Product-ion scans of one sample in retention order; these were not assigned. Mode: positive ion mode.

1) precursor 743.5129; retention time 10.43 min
743.5049[999] 563.4662[142] 285.2417[75] 353.2658[48] 183.1365[44] 564.4660[42]
741.4894[40] 251.2379[39] 169.1585[26] 117.0941[24] 250.7188[20] 339.3097[19]
420.8718[19] 141.1283[19] 204.1094[19] 123.1220[18] 507.3120[18] 450.2487[18]
490.2894[18] 545.3705[18] 605.3487[18] 252.2414[17] 686.3272[17] 135.1130[17]
165.1256[17] 277.2341[17] 740.4845[17] 740.7265[17] 177.1015[16] 280.2277[16]
717.6032[16] 437.3113[16] 217.1425[16] 467.2340[16] 565.3347[16] 667.6606[16]

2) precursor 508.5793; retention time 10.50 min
508.5777[999] 284.2936[112] 282.3138[85] 285.2943[75] 371.1774[71] 493.5859[69]
268.3107[59] 254.2794[58] 256.2674[58] 230.0397[56] 237.2446[52] 505.3239[52]
116.1099[51] 374.7363[51] 491.5313[50] 475.2263[49] 184.8896[48] 372.1689[48]
419.2236[48] 444.3437[48] 505.8072[48] 266.9888[47] 492.5531[47] 506.8416[47]
255.2771[46] 257.2555[46] 255.1626[45] 305.0751[45] 438.4650[45] 449.7887[45]
453.7776[45] 506.5320[45] 307.8867[44] 321.1459[44] 303.2633[43] 506.4461[43]

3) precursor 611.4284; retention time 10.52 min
611.4225[999] 608.9475[45] 609.4412[30] 282.3177[27] 226.9491[25] 608.3546[25]
609.3596[21] 243.1696[21] 608.4751[20] 542.4929[18] 336.9316[18] 511.3858[17]
341.1745[17] 609.0095[17] 336.8982[17] 177.0856[16] 430.9092[16] 469.3011[16]
473.8129[16] 238.9673[15] 357.1152[15] 601.4343[15] 257.1214[15] 497.3093[15]
499.2802[15] 510.5626[15] 576.3860[15] 336.3432[14] 476.7458[14] 608.5247[14]
472.9059[14] 493.5293[14] 609.5978[14]

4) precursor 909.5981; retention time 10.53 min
909.5916[999] 226.9508[253] 522.5859[165] 494.5628[162] 362.9265[112] 905.5873[109]
145.0538[98] 569.3497[93] 199.1501[91] 379.3153[91] 597.3659[91] 656.3598[91]
880.6166[91] 748.4813[86] 421.1862[84] 498.9423[81] 442.2067[79] 540.8903[79]
837.9461[79] 905.5646[79] 469.3443[77] 493.5514[77] 822.5222[77] 498.3601[75]
544.5397[75] 770.8401[74] 778.5487[74] 788.5593[72] 812.5120[72] 589.4155[70]
614.1464[70] 693.1323[70] 698.4500[70] 765.4714[70] 158.9652[68] 306.2336[68]

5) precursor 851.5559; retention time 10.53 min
851.5504[999] 226.9502[181] 849.5905[172] 308.8846[149] 816.0524[134] 625.4178[132]
508.5795[119] 508.5341[110] 801.7977[106] 595.3045[101] 849.5158[99] 494.5711[97]
597.3270[97] 126.0296[93] 247.1237[93] 786.0353[93] 808.0073[93] 145.0418[90]
253.0466[90] 695.5812[90] 596.3052[88] 205.1200[84] 226.9729[84] 306.8992[84]
768.6573[84] 848.4521[84] 446.8053[82] 498.9200[82] 736.4484[82] 419.8436[81]
454.2524[81] 525.6102[81] 598.3781[81] 847.5864[81] 378.2386[79] 511.5717[79]

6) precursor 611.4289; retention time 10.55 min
611.4240[999] 226.9584[51] 609.4028[48] 337.9474[43] 608.8809[39] 345.1191[37]
217.1220[35] 609.8337[33] 159.1355[30] 243.1727[30] 310.1536[30] 434.3905[30]
608.6460[30] 609.4456[30] 320.8658[29] 532.3891[29] 371.1735[28] 498.3379[28]
609.3394[28] 165.1640[27] 353.2532[27] 383.2129[27] 514.4597[27] 593.8204[27]
608.9624[27] 530.5264[26] 569.4399[25] 269.8450[24] 323.2534[24] 388.8436[24]
430.9175[24] 540.7977[24]

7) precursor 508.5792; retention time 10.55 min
508.5751[999] 256.2620[139] 254.2804[115] 282.3114[86] 439.1528[86] 270.3087[80]
283.3125[80] 306.8902[73] 268.2585[67] 403.8309[57] 284.3203[56] 432.4557[56]
313.3195[55] 340.3589[55] 156.1719[53] 165.1077[53] 237.0576[52] 240.2735[52]
437.3238[52] 287.3181[51] 492.5533[51] 268.2943[50] 314.2678[50] 317.1816[50]
243.2130[48] 401.0163[48] 423.1367[48] 500.3569[48] 125.9112[47] 177.1094[47]
258.2779[47] 493.5293[46] 100.8912[45] 494.7414[45] 506.3572[45] 372.1749[44]

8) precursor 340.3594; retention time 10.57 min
340.3554[999] 226.2120[85] 322.3311[71] 321.3172[60] 338.2315[60] 193.0056[54]
275.0779[45] 245.1817[41] 227.0269[39] 338.3376[38]

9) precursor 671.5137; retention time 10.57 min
671.5067[999] 669.4727[138] 226.9521[129] 180.1496[68] 669.3787[63] 276.2278[59]
362.3658[55] 371.1621[55] 311.2938[51] 417.2868[51] 456.2611[51] 668.4898[51]
669.9460[51] 395.2151[50] 362.8509[48] 480.5470[48] 661.8678[48] 286.3037[47]
420.8995[47] 605.3062[47] 630.4149[47] 636.3751[47] 659.8470[47] 225.0402[46]
419.2201[46] 505.9818[46] 668.3912[46] 253.2525[45] 413.2200[45] 626.4686[45]
640.4410[45] 161.0922[43] 667.4037[43] 249.1426[42] 353.7947[42] 416.2467[42]

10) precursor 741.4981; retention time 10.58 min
741.4896[999] 739.4920[117] 738.5505[116] 226.9472[110] 523.6093[95] 603.3515[88]
738.5338[86] 738.6105[80] 561.1691[76] 294.9421[72] 540.8997[72] 678.9025[70]
697.5249[70] 165.0515[69] 362.2559[69] 631.3646[69] 313.2950[67] 672.4990[66]
674.5331[64] 693.0173[64] 623.4951[63] 466.4172[60] 681.1808[60] 400.2238[59]
463.1350[59] 564.4659[59] 648.7648[59] 674.3489[59] 429.2131[57] 200.9478[56]
203.1723[56] 285.2339[54] 437.1908[54] 543.3510[54] 675.3914[54] 726.5234[54]

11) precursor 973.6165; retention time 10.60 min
973.6072[999] 226.9516[566] 971.5868[215] 362.9306[193] 521.2169[138] 770.8607[132]
293.2110[119] 465.2190[114] 869.5533[114] 457.3033[112] 868.0536[112] 195.0626[110]
325.0847[110] 420.9333[108] 494.5740[108] 603.3787[108] 634.9102[108] 622.6639[105]
431.2401[103] 227.9545[101] 735.4231[101] 871.5693[101] 313.2779[99] 431.9098[99]
495.4148[99] 566.4855[99] 468.5387[97] 835.5403[97] 124.0713[94] 296.9853[94]
305.1996[94] 836.9388[94] 906.8540[94] 830.8069[92] 278.2027[90] 158.0303[88]

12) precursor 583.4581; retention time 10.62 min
583.4539[999] 290.1651[96] 252.8756[87] 176.9611[70] 311.2023[70] 551.4337[70]
158.9576[69] 226.9476[66] 242.9306[66] 379.9162[66] 399.8334[66] 308.8860[63]
401.9453[62] 447.8869[62] 514.3061[62] 344.2027[61] 383.2530[61] 430.9132[61]
508.5229[61] 553.7915[61] 193.0995[59] 362.9909[58] 363.1767[58] 378.8953[58]
243.9304[56] 350.8137[56] 563.4197[55] 447.3354[54] 469.4994[54] 581.3555[54]
277.1711[52] 552.9161[52] 332.2097[51] 446.8893[51] 580.4686[51] 581.2679[51]

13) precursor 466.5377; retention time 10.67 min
466.5329[999] 463.2814[80] 464.2510[78] 449.3159[74] 240.2611[71] 459.8855[71]
257.0958[69] 422.7314[66] 464.4515[66] 464.5042[66] 323.1353[63] 128.9507[62]
414.4862[62] 258.2778[59] 317.2418[59] 401.2952[59] 214.2169[57] 265.9848[57]
380.3896[57] 184.8922[56] 426.3919[56] 464.3004[54] 303.3498[53] 384.1523[53]
428.3392[53]

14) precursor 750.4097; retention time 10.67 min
709.3776[999] 711.3754[626] 710.3768[363] 712.3840[186] 226.9520[157] 746.8378[141]
494.5641[112] 747.5026[110] 583.4538[96] 693.3480[91] 670.6566[90] 215.1470[88]
340.3038[86] 709.1024[85] 748.6990[85] 413.1461[83] 447.9501[78] 488.8846[78]
386.8719[77] 694.3552[74] 431.9177[72] 493.2595[72] 571.3981[72] 667.3879[72]
259.9083[70] 308.2184[70] 451.1190[70] 559.3787[70] 746.3950[70] 219.1766[69]
438.4871[69] 524.6022[69] 747.8491[69] 184.8895[66] 288.0471[66] 319.2014[66]

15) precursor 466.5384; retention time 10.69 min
466.5314[999] 242.2861[132] 338.1375[88] 392.3674[86] 450.3921[67] 184.8868[66]
464.5154[60] 464.2754[59] 404.3868[56] 464.1760[56] 464.4333[56] 463.3230[37]

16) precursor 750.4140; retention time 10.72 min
709.3793[999] 710.3818[619] 711.3818[357] 712.3796[216] 746.8390[172] 494.5591[109]
693.3419[101] 226.9463[100] 747.8416[92] 750.4052[64] 321.8703[61] 713.3693[57]
306.9341[56] 290.8948[55] 340.2746[54] 676.7782[54] 493.2421[53] 590.4646[52]
339.0496[51] 494.3388[51] 495.5625[51] 620.2278[51] 709.5363[51] 711.4645[50]
158.9628[48] 320.9106[48] 746.4061[48] 746.5872[48] 320.8714[47] 508.5905[47]
681.5185[47] 463.3021[46] 695.3539[46] 297.1807[45] 321.1424[45] 362.9343[45]

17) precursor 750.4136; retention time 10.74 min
709.3781[999] 710.3832[722] 711.3796[688] 712.3809[311] 746.8409[195] 747.8509[193]
693.3490[126] 611.4957[106] 610.5004[105] 226.9526[101] 495.5610[88] 748.8525[83]
494.5689[66] 695.3976[65] 747.5604[62] 713.3804[59] 313.2632[57] 747.4938[57]
298.9019[56] 430.9341[56] 422.8216[54] 203.0390[48] 242.9276[48] 456.8435[48]
389.4205[47] 728.1710[47] 215.1238[46] 535.5255[45] 455.0842[44] 492.5616[44]
725.8368[44] 746.5172[44] 748.3889[43] 748.6012[43] 200.9581[42] 679.7219[42]

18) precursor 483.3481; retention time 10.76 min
483.3443[999] 480.5522[725] 481.5508[446] 441.2974[195] 481.2582[137] 206.0416[122]
468.3198[106] 240.2734[83] 442.2986[80] 254.2791[78] 437.3380[73] 117.0639[67]
226.2568[55] 256.3018[53] 245.1099[50] 481.3431[50] 388.3647[49] 257.3032[48]
282.3204[48] 158.9622[47] 353.2033[47] 243.0578[46] 283.3512[46] 438.3379[46]
217.0416[45] 315.1504[45] 226.9488[44] 283.3211[44] 481.8346[44] 244.0703[43]
259.2895[43] 363.6889[43] 378.4127[43] 391.1936[43] 480.4508[43] 464.4968[41]

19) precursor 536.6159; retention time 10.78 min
536.6113[999] 520.4982[140] 533.3278[126] 457.3369[120] 191.1493[110] 336.9310[102]
364.9462[98] 264.1639[96] 466.3095[96] 522.5030[96] 157.0835[87] 453.7618[85]
315.1609[83] 494.5819[83] 249.1425[81] 264.2744[81] 404.9153[79] 332.9138[77]
533.2112[77] 534.3027[77] 119.0837[75] 496.2962[75] 274.7973[73] 534.4055[73]
282.3137[71] 371.1559[71] 482.5294[71] 489.3292[71] 518.5043[71] 534.5862[71]
355.2072[69] 495.3878[69] 441.2971[63] 495.3172[53] 534.4532[51]

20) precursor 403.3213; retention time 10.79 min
403.3172[999] 401.3400[89] 226.9519[66] 125.1086[63] 279.2214[57] 283.2609[57]
148.0750[50] 400.2794[50] 132.9909[45]

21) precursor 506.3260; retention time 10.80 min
282.3172[999] 158.9623[827] 504.3263[767] 506.3223[666] 437.2490[596] 492.5511[565]
503.3070[565] 270.2767[504] 164.9135[474] 434.8013[474] 214.2082[464] 258.2708[464]
306.9027[454] 388.8552[454] 415.3538[454] 449.7971[454] 504.5439[454] 266.1407[444]
136.0678[434] 249.1771[434] 433.4040[434] 238.2019[424] 240.2735[424] 252.8725[424]
262.2559[424] 256.2573[404] 257.2636[404] 424.1526[404] 439.7702[404] 320.8713[394]
504.3914[394] 348.8893[383] 389.8762[383] 442.2904[383] 504.4742[383] 99.0487[373]

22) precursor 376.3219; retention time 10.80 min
376.3195[999] 238.9119[143] 311.7715[75] 216.8963[69] 260.8975[57] 374.2416[57]
374.2153[55] 226.9429[54] 337.2380[54]

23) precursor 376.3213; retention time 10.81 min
376.3178[999] 361.2490[90] 263.8859[85] 277.1679[75] 360.0735[75] 374.3857[73]
255.2293[71] 284.1190[71] 262.8943[67] 306.8964[67] 374.3087[67] 374.3417[67]
374.2471[52]

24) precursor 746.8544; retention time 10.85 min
709.3800[999] 710.3801[338] 711.3770[257] 746.8531[140] 693.3365[112] 540.8949[63]
494.5608[58] 653.3134[52] 744.4897[48] 683.4367[42] 362.9397[41] 694.3531[41]
200.9544[39] 206.1188[37] 637.3076[37] 108.0792[36] 743.5197[36] 265.0251[34]
442.8598[33] 502.3130[33] 183.0971[33] 285.1027[33] 448.5275[33] 744.5935[33]
174.9390[32] 579.4517[32] 683.4835[32] 717.8539[32] 297.1154[31] 624.9102[31]
184.8896[31] 368.2156[31] 435.3243[31] 576.9442[31]

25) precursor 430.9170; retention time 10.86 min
226.9503[999] 429.3322[673] 428.4110[176] 158.9634[143] 252.8730[94] 429.4097[79]
320.8627[78] 415.2523[74] 429.1712[58] 176.1546[57] 294.9355[50] 227.9571[49]
428.2322[47] 335.0961[46] 191.0063[44] 151.0735[43] 184.8895[43] 329.1084[43]
428.3755[43] 173.1249[42] 383.4077[42] 429.2779[42] 402.2646[41] 243.0671[40]
401.8536[40] 241.0515[39] 160.9633[36] 428.3206[36]

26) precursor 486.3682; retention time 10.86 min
486.3649[999] 483.5306[596] 229.1166[458] 483.3491[399] 483.2598[260] 230.1212[231]
262.1140[227] 352.7981[227] 456.3842[227] 227.2728[210] 226.9476[206] 300.1314[197]
171.9225[193] 421.2189[193] 255.2802[181] 407.2615[181] 316.2678[176] 442.3029[176]
444.4023[176] 279.2292[172] 121.1032[159] 377.3450[159] 448.6665[151] 424.7921[147]
465.5106[147]

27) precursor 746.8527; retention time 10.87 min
709.3783[999] 710.3818[314] 746.8438[164] 711.3761[152] 693.3496[108] 494.5608[84]
744.8298[62] 743.4712[45] 744.5155[44] 320.8606[39] 564.4682[37] 637.6808[34]
678.9593[34] 635.1956[32] 681.4974[32] 742.9977[32] 243.9429[31] 362.9227[31]

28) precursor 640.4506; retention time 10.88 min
640.4437[999] 638.4666[44] 362.9323[30] 361.0146[27] 629.4429[27] 570.4617[25]
637.4399[25] 507.1306[24] 365.1747[21] 509.1383[19] 244.1762[19] 415.2376[19]
637.9916[19] 301.1841[18] 158.9629[18] 215.1618[18] 569.2977[18] 636.9376[18]
355.2037[17] 173.1529[17] 283.2739[16] 227.9515[16] 540.0763[16] 189.1598[15]
347.1371[15] 363.2188[15] 153.1009[15] 561.4474[15] 574.9719[15]

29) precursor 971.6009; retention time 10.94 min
971.5923[999] 869.5663[133] 226.9519[123] 871.5774[94] 838.8359[90] 870.5522[86]
355.2477[82] 557.2892[74] 494.5694[70] 233.2097[61] 599.3423[60] 211.2362[57]
313.2741[55] 415.3015[55] 493.5608[55] 375.2454[54] 584.2721[54] 871.3818[53]
871.4230[53] 724.0586[52] 316.2364[48] 497.3008[48] 576.3045[48] 545.3108[47]
634.8632[47] 575.2873[46] 702.8647[46] 669.3852[45] 687.9714[45] 716.3572[45]
866.4775[45] 891.5593[45] 201.9460[44] 577.3895[44] 612.3286[44] 224.1427[43]

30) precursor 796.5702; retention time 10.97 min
796.5616[999] 793.5447[539] 539.3203[397] 794.5513[394] 792.5249[385] 523.3203[309]
540.3174[187] 226.9520[163] 497.3164[149] 498.3246[125] 388.8579[120] 319.2269[116]
495.2336[113] 565.3521[113] 100.9254[111] 205.1887[111] 320.8611[111] 717.5297[111]
277.2246[109] 510.3205[109] 711.3813[109] 133.1059[106] 513.3010[106] 712.3862[106]
322.2457[104] 379.1182[104] 171.1148[102] 711.5609[102] 156.1398[99] 499.3135[99]
363.2153[97] 498.8985[97] 764.6028[97] 127.0326[94] 158.9625[94] 191.0671[94]

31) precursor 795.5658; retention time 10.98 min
795.5563[999] 793.5427[299] 791.5233[203] 792.5254[174] 539.3173[160] 497.3061[135]
226.9471[112] 523.3249[85] 495.5700[72] 430.9109[61] 494.5624[60] 660.7999[54]
592.8118[53] 388.8474[51] 511.3053[49] 134.1318[48] 97.1075[47] 223.0921[47]
325.0632[45] 375.2607[45] 352.7999[44] 248.2326[43] 264.1707[43] 288.9236[43]
388.2239[42] 228.9472[41] 259.1392[40] 269.1297[40] 755.3388[40] 137.0610[40]
314.2751[40] 545.1434[40] 299.2911[39] 524.6028[39] 732.5980[39] 508.5518[38]

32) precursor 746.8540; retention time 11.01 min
709.3790[999] 710.3845[387] 711.3826[211] 746.8460[108] 494.5629[55] 744.8302[46]
653.3154[43] 631.4276[35] 226.9549[35]

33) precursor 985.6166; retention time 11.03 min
985.6059[999] 869.5577[117] 870.5576[68] 226.9512[45] 983.7103[45] 613.3591[35]
729.3690[35] 494.5663[34] 485.7041[32] 390.2377[31] 353.2258[29] 614.3604[29]
141.0526[28] 683.1765[28] 701.4933[28] 430.9161[28] 239.2350[27] 363.2109[26]
511.1248[26] 467.3114[25] 483.5250[25] 108.0626[24] 262.2074[24] 498.8978[24]
530.4026[24] 886.2833[24] 403.2472[23] 146.1199[23] 276.1582[23] 456.8477[23]
313.2851[22] 513.3949[22] 189.0667[22] 352.1308[22] 442.2150[22] 793.5521[22]

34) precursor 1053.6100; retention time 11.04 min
985.6049[999] 986.6093[861] 1053.6205[422] 987.6143[278] 226.9479[150] 988.6169[140]
1051.6110[132] 1009.5952[119] 985.7528[115] 869.5450[111] 348.9859[107] 447.9923[105]
838.8680[105] 645.3980[103] 686.6922[99] 843.2371[99] 378.9123[97] 421.1304[97]
714.4719[97] 242.9275[95] 469.3313[95] 707.2822[95] 1051.7012[93] 478.3897[91]
692.4146[91] 383.2362[89] 547.3708[89] 510.5715[87] 885.7857[87] 985.4365[87]
317.1497[82] 496.5668[82] 671.3939[82] 850.5924[82] 1051.8796[82] 725.4131[80]

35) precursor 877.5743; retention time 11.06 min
877.5644[999] 849.5675[204] 498.3157[173] 494.5566[166] 621.3121[155] 226.9484[150]
738.5391[150] 495.5674[146] 500.9269[141] 146.1199[127] 569.3307[127] 158.9623[123]
335.2564[116] 362.9251[116] 328.1776[113] 435.8892[111] 589.1788[111] 375.2411[109]
415.1510[109] 622.3458[106] 676.8712[104] 228.9651[102] 415.2402[102] 483.2292[102]
529.4086[102] 697.4721[102] 873.5500[102] 873.7617[102] 151.1200[99] 405.2879[99]
417.2785[99] 475.1568[99] 308.2849[97] 320.8784[97] 301.0942[95] 373.1968[95]

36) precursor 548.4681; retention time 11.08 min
548.4641[999] 492.5490[206] 493.5423[175] 481.2568[145] 298.3423[114] 546.3977[114]
508.5543[99] 358.2744[97] 411.3076[93] 268.2258[89] 546.6400[89] 512.3132[87]
110.0954[85] 268.3073[85] 261.1804[81] 434.1664[81] 235.2012[78] 545.6307[78]
546.3536[76] 247.1393[74] 119.8907[72] 495.5871[72] 543.5223[72] 545.3914[72]
295.1598[70] 442.8429[70] 519.4777[68]

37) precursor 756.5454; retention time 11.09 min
711.3826[999] 712.3782[610] 713.3917[352] 226.9522[173] 754.5682[158] 495.5694[135]
158.9636[120] 696.3541[117] 714.3790[115] 573.2548[113] 494.5594[105] 257.1373[102]
655.3094[100] 752.4009[100] 695.3274[99] 754.4112[90] 232.1803[87] 542.9517[79]
624.4027[79] 400.7731[77] 417.2946[77] 268.9564[76] 497.3076[76] 627.4598[74]
152.1124[72] 184.8868[72] 403.2511[71] 725.8580[71] 148.0701[69] 284.3000[69]
617.5095[69] 250.0952[67] 313.2701[67] 481.2668[67] 453.1629[66] 499.3067[66]

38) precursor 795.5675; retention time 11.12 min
795.5574[999] 793.5439[303] 539.3191[140] 497.3083[74] 540.3205[67] 792.5394[43]
537.3087[34] 498.3102[30] 226.9508[26] 488.8710[25] 523.3196[25] 633.5097[22]
711.3768[21] 159.1378[19] 188.1154[18] 320.8923[18] 283.0898[17] 425.2758[17]
566.9203[17] 430.9239[17] 135.1221[17] 791.5379[16] 252.8824[16] 257.2615[16]
725.9968[16] 790.1743[16] 219.0998[16] 321.2560[16] 453.3362[16] 548.2692[16]
733.2053[16] 105.0693[15] 475.3234[15] 496.3091[15] 541.3260[15] 560.2352[15]

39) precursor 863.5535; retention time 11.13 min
795.5545[999] 793.5432[393] 796.5653[259] 497.3028[181] 226.9476[179] 794.5397[144]
797.5632[129] 863.5606[114] 436.3874[112] 312.2914[108] 203.1862[104] 817.5356[97]
387.1808[95] 165.0487[93] 185.0166[91] 454.5022[89] 660.7972[88] 723.4841[88]
233.1150[86] 309.3232[84] 486.4714[82] 525.3268[82] 693.8442[82] 320.8676[80]
322.8632[78] 539.3207[78] 632.4092[78] 430.9211[76] 647.1732[76] 479.3038[75]
609.6757[75] 783.5479[75] 275.1270[73] 372.2282[73] 583.3619[73] 803.4996[73]

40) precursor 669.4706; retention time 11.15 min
669.4632[999] 226.9489[97] 666.4633[71] 235.1277[33] 666.9910[32] 362.9262[30]
667.4807[26] 227.9539[25] 285.1291[24] 430.9208[24] 415.2436[24] 665.9174[24]
667.3568[24] 313.0970[23] 614.4857[23] 643.0834[23] 554.3857[22] 146.1197[22]
205.1002[22] 277.2535[21] 333.1239[21] 667.8086[21] 667.9216[21] 169.0845[21]
490.8749[21] 665.4581[21] 667.5515[21] 267.2810[20] 331.2269[20] 513.3354[20]
563.5937[20] 600.8135[20] 363.9351[19] 379.2372[19] 438.8517[19] 561.3612[19]

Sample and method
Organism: Cyanobacteria
MS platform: maXis
Preparation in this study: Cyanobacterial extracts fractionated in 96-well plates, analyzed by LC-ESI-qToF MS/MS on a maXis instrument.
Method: LC-ESI-qToF MS/MS, maXis
Data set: Cyanobacteria
